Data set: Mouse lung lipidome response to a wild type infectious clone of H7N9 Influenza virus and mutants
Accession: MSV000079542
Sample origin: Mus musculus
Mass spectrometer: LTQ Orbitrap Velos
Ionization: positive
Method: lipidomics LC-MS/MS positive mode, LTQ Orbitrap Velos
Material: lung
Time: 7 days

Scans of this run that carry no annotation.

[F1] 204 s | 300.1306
93.9064 3
110.1327 4
117.8431 3
121.1534 3
128.0664 4
130.1683 4
160.9001 5
161.9655 4
166.9344 4
183.0950 5
191.9344 5
202.9293 4
259.0478 5
298.1034 11
300.1305 100

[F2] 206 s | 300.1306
104.0743 3
135.9861 4
136.9387 7
137.9290 3
146.1222 4
178.0165 3
198.0342 3
202.1277 7
202.9603 6
211.2007 3
213.1794 2
219.0580 19
238.1415 4
240.1386 6
241.1562 5
243.1936 5
255.2741 10
256.0348 9
257.0563 5
258.3067 6
259.0426 19
265.2022 9
268.0839 100
271.0900 3
278.1949 5
282.2060 26
283.1644 89
283.9417 3

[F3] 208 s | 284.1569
105.0762 8
114.1393 6
150.0866 6
152.1382 17
172.1857 8
183.1758 5
186.0299 7
187.0137 5
193.1935 6
196.2199 9
197.0504 7
201.8782 7
202.9604 92
221.2436 5
223.1351 9
224.1821 40
226.2403 8
228.1542 5
239.1696 64
240.9445 69
242.1292 12
243.1143 21
248.2841 9
252.0978 36
253.1845 10
256.1707 15
266.2682 100
267.2461 76

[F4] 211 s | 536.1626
147.0647 4
149.0440 56
167.0544 12
221.0829 13
223.0623 11
225.0416 4
239.0930 6
281.0495 79
299.0601 100
326.9643 6
341.0162 10
344.9741 23
355.0678 2
359.0265 15
415.0342 46
503.1030 2

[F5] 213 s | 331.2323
185.0972 100
187.1067 9
199.0880 20
256.1459 13

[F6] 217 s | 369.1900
147.0021 7
159.1806 2
281.0241 27
295.3199 3
309.0375 2
311.1239 2
327.0487 15
333.0107 2
337.0988 100
351.2105 12
352.1690 4

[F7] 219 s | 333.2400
110.0634 3
185.0856 72
186.0803 100
187.0559 57
188.0328 9
189.1674 4
199.1042 8
200.0949 10
201.1142 8
256.1787 8
257.2011 21
258.1931 13

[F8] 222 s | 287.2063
155.0256 14
177.0386 11
255.1733 100
255.8747 3
269.0462 5
270.2326 5

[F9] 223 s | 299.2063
155.1353 11
184.1704 4
185.0771 6
198.0973 100
199.1527 3
210.1960 3
256.1964 12
267.1383 10
281.1714 7

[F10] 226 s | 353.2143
169.0957 3
181.0262 5
185.2004 5
193.1429 3
207.1813 11
221.2000 2
293.1444 2
299.1990 8
317.2106 100
317.9503 2
321.1980 26
322.1657 3
335.2187 97
336.2333 2

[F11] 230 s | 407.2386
116.0482 5
151.0454 2
159.0704 3
197.1405 6
199.1286 12
201.1012 74
228.1046 14
242.1173 12
254.1385 3
256.2078 2
261.1070 6
263.1242 28
265.1448 88
297.2650 7
371.3761 2
375.2017 26
377.2710 17
389.2404 100

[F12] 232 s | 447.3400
141.0497 51
149.0629 5
197.1237 5
199.1818 6
289.1508 77
307.1490 34
315.1090 2
325.3659 3
327.3369 3
343.0026 4
363.2533 2
384.3387 2
401.4642 3
415.2730 6
429.3067 13
430.2617 28
431.1114 100

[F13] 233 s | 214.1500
85.1048 5
127.1719 5
139.0434 39
143.0024 100
145.0909 3
154.0797 2
155.1808 9
157.0969 5
158.0729 54
158.8672 3
168.1247 11
168.9781 8
172.1119 3
173.1418 3
178.1583 13
179.1674 6
185.1275 5
186.0865 14
194.1002 3
196.1254 53
197.1931 31
197.8030 2

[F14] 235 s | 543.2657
207.1032 2
316.2684 3
319.2212 3
321.2260 2
333.1392 3
335.1547 6
336.9610 3
347.3064 5
363.2108 2
389.1468 5
403.1649 12
415.1728 3
434.3322 10
443.3077 10
458.3589 8
459.2084 5
460.2431 100
472.2745 24
474.4472 3
498.3306 4
499.3209 3
500.4298 7
511.2759 16
512.3121 4
513.6262 3
514.5768 3
525.4966 14
526.3358 16

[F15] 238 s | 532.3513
133.0850 6
152.0526 2
199.1421 5
241.1873 3
288.7050 3
295.9827 3
364.1327 3
375.1697 100
430.4655 3
431.2320 77
487.2943 23
532.3509 3

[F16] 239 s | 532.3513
375.3211 2
431.3438 23
469.3573 3
487.3188 100
488.6593 2
515.4318 12

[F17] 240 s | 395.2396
98.0960 5
110.0959 5
116.0700 11
139.1224 2
166.0618 12
185.1272 100
187.1428 12
199.1429 5
230.1848 11
244.2004 5
249.1348 9
251.1504 5
256.1999 3
263.1504 3
395.2385 11

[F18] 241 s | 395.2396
185.0577 100
187.0865 13
199.0965 7
211.0996 3
230.1655 15
244.2065 13
249.1099 35
251.1860 7
256.1659 13
263.1509 57
285.2291 4
320.2411 11
363.4224 2
377.2292 8

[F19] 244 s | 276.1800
116.1009 3
128.0961 27
129.0641 23
130.0731 22
132.0236 2
144.1186 2
147.0836 10
149.1420 10
161.0535 2
173.0999 72
174.1736 67
175.1312 100
175.9503 4
186.1216 3
187.1780 6
200.2213 4
201.2442 5
201.9696 2
205.1122 2
231.2852 4
232.1441 6
233.1647 10
242.3026 4
243.1642 8
244.2534 42
258.2031 8
259.1856 4

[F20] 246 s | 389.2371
116.1324 2
185.1523 7
186.1191 3
187.2278 2
199.1201 16
200.1016 13
211.1806 2
212.0885 3
243.1054 13
244.1894 11
275.2696 2
288.1928 48
289.1989 100
289.8989 3
301.3215 2
314.2097 3
315.2170 7
326.6582 2
347.1967 3
358.2959 10
372.2350 5

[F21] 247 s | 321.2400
116.0701 17
117.0736 12
118.0739 6
187.1430 83
188.1466 89
189.1486 97
195.0410 5
321.2379 100

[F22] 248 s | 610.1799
149.0439 16
167.0546 4
184.0719 2
221.0828 26
225.0410 3
239.0931 12
266.9972 6
281.0495 15
285.0079 31
299.0601 20
344.9733 4
355.0676 100
400.9826 12
415.0339 9
418.9936 6
425.3239 3

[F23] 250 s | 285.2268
143.1281 13
144.1301 14
185.1228 64
186.1371 100
186.8349 8
198.1241 3
201.1353 7
202.1494 5
228.2346 5
229.1916 11
243.1812 3
269.1920 2

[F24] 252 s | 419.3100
127.0794 53
149.0302 11
185.0334 2
199.2120 22
261.1421 3
275.1611 100
293.2650 41
297.1018 3
319.2671 4
334.0569 2
337.3615 2
339.0341 4
362.3351 2
374.2824 3
377.0895 3
379.0430 3
383.3843 6
384.3601 2
387.3518 3
389.3320 6
401.1741 30
402.0735 9

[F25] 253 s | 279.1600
149.0552 27
163.1726 4
167.1552 5
177.1459 3
205.0411 100
221.1809 3
223.1207 2
237.9737 3
243.2308 7
251.2108 2
261.1986 32

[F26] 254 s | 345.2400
93.0047 3
110.0948 3
116.0700 94
117.0732 57
118.0741 30
130.0855 4
159.1120 5
160.1157 3
167.1713 2
185.1265 4
199.1431 10
200.1461 10
201.1587 80
202.1620 100
203.1643 96
309.1201 3
345.2398 48

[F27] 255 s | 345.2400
116.0453 2
199.0998 4
200.1122 4
201.1006 71
202.0953 100
203.1111 73
270.1459 3

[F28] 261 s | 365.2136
174.1098 100
199.0582 9
219.1205 7
227.0901 7
232.1535 9
238.0975 7
241.8530 6
246.1561 6
248.2543 6
252.3004 11
264.0985 7
278.2239 20
279.0377 7
280.1531 5
289.1266 7
291.2312 8
294.3176 9
301.2210 12
307.2553 15
317.3494 5
319.3454 11
320.1749 11
329.1447 11
332.3818 9
333.2662 65
334.3115 13
347.2640 70
348.2766 8

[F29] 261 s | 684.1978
117.1233 2
132.1556 2
149.0438 32
167.0544 8
191.9754 3
207.0318 4
221.0824 39
223.0627 7
225.0410 30
239.0933 20
246.7444 2
251.2099 2
266.9962 3
281.0501 16
285.0078 23
299.0603 12
319.9990 2
341.0157 72
347.3784 2
355.0674 60
359.0261 100
369.8473 2
400.9840 12
418.9937 6
429.0857 33
474.9993 5
520.9227 2
587.8596 2

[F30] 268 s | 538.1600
147.0648 10
149.0439 100
150.0431 14
151.0405 28
167.0545 23
221.0832 12
223.0636 8
225.0431 9
226.0409 4
227.0358 4
239.0929 10
281.0494 60
282.0500 24
283.0464 70
299.0599 83
300.0603 31
301.0571 93
328.9611 7
341.0183 4
341.9211 4
343.0154 10
344.9750 10
345.9761 11
346.9718 41
361.0244 16
415.0303 5
416.0357 6
417.0334 28

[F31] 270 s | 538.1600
281.0114 11
281.9629 7
283.0034 12
505.0601 39
520.3330 12
521.1310 100
522.1427 2

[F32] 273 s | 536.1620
147.0647 4
149.0439 58
167.0543 14
221.0829 13
223.0620 11
225.0413 4
239.0931 6
281.0495 79
299.0600 100
326.9634 6
341.0158 10
344.9742 23
355.0700 2
359.0265 16
415.0342 44
503.1046 3

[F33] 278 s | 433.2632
199.0719 100
199.7828 2
289.0923 3
320.9050 11
322.9134 7
401.2336 55
401.8724 4
415.2311 3

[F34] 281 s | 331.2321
185.0841 100
187.0952 9
199.0801 20
256.1481 12

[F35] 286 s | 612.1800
149.0439 25
167.0547 4
176.9711 3
184.0744 5
221.0826 29
222.0821 8
223.0781 11
239.0930 15
240.0932 5
241.0893 8
256.0200 3
281.0497 11
283.0469 8
285.0081 24
286.0073 14
287.0047 16
299.0595 16
300.0600 6
301.0563 11
346.9701 5
355.0678 57
356.0691 31
357.0656 100
401.9848 6
402.9802 14
417.0326 8
420.9914 9
491.0521 4

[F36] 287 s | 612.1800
221.0697 4
281.0390 6
282.0279 3
283.0992 3
355.0569 59
356.0598 36
357.0479 100
371.1096 6
372.0807 4
373.0984 5
427.3210 2
464.2227 2
579.2137 9
594.2197 5
595.1652 10

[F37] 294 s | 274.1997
84.1057 5
128.1281 19
142.1335 35
145.0266 7
155.0824 2
161.0995 2
173.1422 100
185.2127 29
186.1802 92
187.1404 53
197.0785 5
199.2555 2
202.9961 58
204.1878 13
205.1516 5
215.0087 5
216.1700 28
229.0939 50
230.2066 7
231.1344 20
232.2214 9
233.1768 12
242.2339 27
243.1934 6
245.3081 4
256.3011 24
257.1184 85
265.2048 2

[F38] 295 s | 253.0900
95.1268 4
121.0438 4
123.0667 4
125.0606 2
127.1583 4
137.0236 4
137.8578 3
147.0327 3
149.0414 5
151.0556 5
159.0977 2
165.1469 4
166.0940 2
169.1832 3
174.9813 3
177.1234 4
179.1018 4
180.1007 3
193.1040 5
194.9440 23
197.0964 15
210.9864 16
217.1834 7
222.0129 3
225.1758 14
226.1791 4
235.0639 100

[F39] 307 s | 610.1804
149.0439 16
167.0543 3
221.0828 25
239.0933 13
266.9972 4
281.0494 14
285.0079 31
299.0597 20
344.9749 4
355.0677 100
400.9820 13
415.0343 10
418.9932 5
425.3246 3

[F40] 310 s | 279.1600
148.9917 19
151.1824 3
163.0900 4
167.0391 6
204.9900 100
217.1212 2
219.1184 2
237.9160 4
243.2260 6
247.1194 2
261.1991 31
262.2884 2

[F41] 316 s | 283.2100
123.1320 2
143.0653 2
169.0595 2
171.1330 2
187.0736 3
199.1086 100
223.0705 2
237.2666 6
240.3047 2
241.1471 3
247.1573 10
251.1796 3
265.1769 61
266.0925 7

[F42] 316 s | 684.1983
149.0439 26
167.0541 6
207.0326 2
221.0829 35
223.0616 4
225.0413 33
239.0934 16
281.0494 11
285.0078 25
299.0599 16
341.0159 64
355.0678 55
359.0263 100
400.9844 9
418.9936 6
429.0864 31
458.9947 2
474.9993 6
587.8878 2
599.3300 2

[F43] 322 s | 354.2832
103.0361 100
175.0459 64
266.9800 8
291.2571 3
295.2557 2
309.1937 17
319.3788 2
336.3258 17
337.2426 46

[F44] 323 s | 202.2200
114.1133 3
128.0307 9
128.8736 7
140.9718 6
142.1287 96
157.1347 10
159.9796 16
160.9980 14
173.9918 2
184.0006 36
185.0864 100

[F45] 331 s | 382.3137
101.1398 4
103.0227 100
119.0189 4
147.0024 4
175.1334 73
203.0651 4
211.1141 6
251.2381 4
278.2352 9
282.1140 6
284.3449 6
294.2047 8
295.2450 5
301.1592 4
305.1616 6
308.2258 4
319.2404 23
322.1692 14
323.1933 30
324.0784 5
336.2285 7
337.2638 69
340.2308 6
347.1476 9
350.2983 12
351.8470 4
364.2539 46
365.2062 23

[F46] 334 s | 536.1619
147.0648 4
149.0440 56
167.0544 12
221.0830 12
223.0620 12
225.0418 4
239.0935 6
281.0496 77
299.0601 100
326.9634 5
341.0156 9
344.9741 22
355.0663 3
359.0264 16
415.0342 48
503.1069 2

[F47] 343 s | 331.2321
185.1173 100
187.0910 10
199.0905 19
252.9502 4
256.1815 14

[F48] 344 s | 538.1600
149.0440 99
150.0431 8
151.0408 26
167.0544 17
169.0504 7
221.0837 10
223.0638 17
224.0634 5
239.0931 7
281.0495 59
282.0495 30
283.0468 70
299.0598 80
300.0609 36
301.0572 100
328.9629 7
342.0175 5
343.0125 16
344.9735 10
345.9733 11
346.9720 29
347.2868 5
360.0264 6
361.0246 16
415.0341 6
416.0333 13
417.0322 76
505.0995 5

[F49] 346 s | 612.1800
149.0438 25
151.0407 4
207.2215 3
221.0833 35
222.0832 8
223.0797 13
239.0939 16
241.0905 7
258.8525 3
268.9954 5
281.0499 9
282.0491 6
283.0470 8
285.0078 29
286.0081 6
287.0053 22
299.0603 16
300.0613 11
301.0569 10
346.1978 3
355.0680 60
356.0685 41
357.0660 100
401.9805 6
402.9797 13
417.0331 13
420.9879 6
561.2224 3

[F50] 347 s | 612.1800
221.0967 5
222.1017 5
223.0972 4
268.9179 4
281.1494 7
282.1117 3
283.1225 5
355.0809 73
356.0872 51
357.0440 100
357.8174 3
371.1045 9
371.9034 2
373.2095 10
415.1421 3
426.8633 5
427.4993 3
440.2468 2
503.0735 2
528.1238 3
549.4480 3
552.7115 3
556.3457 3
567.1809 2
578.5768 3
579.3060 8
594.3214 13
595.2453 7

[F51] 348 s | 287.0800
159.1679 5
163.1681 3
171.1863 2
177.1103 100
178.0445 2
185.1335 4
186.1283 13
187.1543 10
205.1754 3
216.1017 3
217.1253 5
225.2499 4
227.0439 2
228.1451 3
230.1339 3
231.1183 3
241.1853 3
243.2191 2
244.2052 6
255.1733 8
258.1358 3
269.1407 24
270.2372 24
